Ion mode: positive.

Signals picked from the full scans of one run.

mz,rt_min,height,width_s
484.065,3.26,4.5e1,4
195.062,3.26,3.5e1,3
111.019,3.27,4.7e1,26
177.053,3.27,3.6e1,3
158.000,3.29,1.0e2,48
732.256,3.30,4.1e1,3
186.952,3.31,5.2e1,5
467.063,3.34,1.3e2,4
452.102,3.34,3.9e1,3
532.055,3.34,3.4e1,2
185.120,3.35,9.7e1,3
950.030,3.35,9.6e1,4
944.174,3.35,7.8e1,2
897.131,3.35,7.7e1,4
996.092,3.35,6.3e1,3
138.127,3.35,6.0e1,3
916.134,3.35,5.2e1,3
998.099,3.35,4.8e1,4
391.087,3.35,4.6e1,3
665.040,3.35,4.2e1,5
1364.205,3.35,3.5e1,3
336.110,3.36,1.3e2,2
449.062,3.36,1.2e2,2
1265.222,3.36,1.1e2,2
401.092,3.36,9.4e1,4
239.046,3.36,9.3e1,3
367.094,3.36,6.2e1,5
189.043,3.36,6.0e1,3
872.080,3.36,5.9e1,3
351.096,3.36,5.1e1,4
735.193,3.36,4.7e1,3
352.081,3.36,4.5e1,3
190.053,3.36,3.9e1,3
745.099,3.36,3.8e1,3
841.125,3.36,3.5e1,3
849.155,3.36,3.3e1,2
501.973,3.36,3.3e1,5
871.088,3.37,1.1e2,3
368.097,3.37,8.4e1,4
367.087,3.37,5.8e1,4
407.060,3.37,4.3e1,4
174.037,3.37,4.0e1,4
487.009,3.37,3.4e1,4
423.025,3.37,9.5e1,5
259.119,3.37,6.3e1,6
968.074,3.37,3.3e1,4
279.132,3.37,3.3e1,3
506.969,3.37,3.2e1,4
225.075,3.42,6.0e1,3
102.012,3.46,4.2e1,27
904.278,3.47,3.7e1,3
249.084,3.50,8.0e1,2
457.108,3.53,3.5e1,3
280.129,3.57,5.2e1,2
141.957,3.61,7.6e1,90
186.955,3.62,6.4e1,32
158.000,3.64,1.0e2,17
110.016,3.64,3.3e1,34
113.962,3.70,1.4e2,91
130.966,3.70,8.6e1,20
440.140,3.74,1.0e2,2
422.128,3.75,8.3e1,3
398.180,3.82,9.6e1,2
636.143,3.82,9.1e1,3
409.105,3.83,1.3e2,3
487.045,3.83,1.3e2,4
800.192,3.83,1.0e2,2
549.178,3.83,8.6e1,2
602.080,3.83,6.8e1,3
418.166,3.83,6.4e1,3
373.116,3.83,6.2e1,5
405.148,3.83,6.1e1,4
174.966,3.83,5.8e1,4
669.101,3.83,3.3e1,2
409.099,3.84,1.1e2,3
378.016,3.84,7.5e1,3
1059.232,3.84,7.2e1,3
233.079,3.84,6.1e1,2
801.698,3.84,3.8e1,2
459.051,3.84,3.6e1,3
328.021,3.84,3.5e1,3
145.049,3.84,3.4e1,3
175.035,3.85,1.1e2,4
595.153,3.86,4.8e1,2
452.024,3.87,6.9e1,3
385.115,3.87,4.1e1,5
532.990,3.88,1.5e2,3
423.078,3.88,7.6e1,3
415.110,3.88,4.6e1,2
431.104,3.88,3.6e1,5
381.100,3.88,3.4e1,3
878.187,3.88,3.2e1,2
403.112,3.89,4.6e1,6
269.055,3.89,3.7e1,2
154.987,3.92,3.2e1,4
141.959,3.95,6.5e1,6
741.216,3.96,3.9e1,3
441.039,3.97,1.2e2,3
208.068,3.97,9.6e1,5
426.078,3.97,3.5e1,3
